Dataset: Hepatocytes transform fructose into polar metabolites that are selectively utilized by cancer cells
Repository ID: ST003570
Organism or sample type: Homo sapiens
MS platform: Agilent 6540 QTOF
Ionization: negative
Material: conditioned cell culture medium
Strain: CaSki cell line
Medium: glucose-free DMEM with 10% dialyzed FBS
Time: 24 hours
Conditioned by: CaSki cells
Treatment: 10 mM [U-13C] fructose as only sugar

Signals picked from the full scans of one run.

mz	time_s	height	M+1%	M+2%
218.100	195	6.8e2	-	-
635.046	196	1.2e3	-	-
212.837	196	9.2e2	-	-
255.987	196	7.4e2	-	-
707.183	196	6.6e2	-	-
468.049	197	1.6e3	-	-
191.031	197	1.1e3	-	-
786.075	197	9.1e2	-	-
802.046	197	8.6e2	-	-
947.059	197	8.3e2	61	-
651.022	197	7.3e2	-	-
899.147	197	6.4e2	-	-
111.013	197	5.9e2	-	-
969.045	197	5.7e2	-	-
224.031	198	1.6e3	-	-
468.045	198	1.6e3	36	-
468.148	198	1.1e3	-	-
348.871	198	1.1e3	-	-
1082.109	198	9.1e2	72	65
216.972	198	8.1e2	-	-
937.098	198	8.0e2	-	-
438.972	198	7.9e2	-	-
452.074	198	6.3e2	-	-
944.963	198	5.9e2	-	-
915.117	199	1.4e3	39	-
629.038	199	1.2e3	-	-
221.961	199	1.1e3	-	-
261.094	199	1.1e3	-	-
447.061	199	1.0e3	-	-
581.114	199	9.7e2	-	-
619.071	199	9.4e2	-	-
339.205	199	7.1e2	-	-
312.031	199	6.5e2	-	-
311.970	199	5.6e2	-	-
488.964	199	5.6e2	-	-
169.101	199	5.6e2	-	-
262.098	199	5.6e2	-	-
1249.115	199	5.5e2	-	-
748.116	200	1.8e3	38	-
780.063	200	1.7e3	41	41
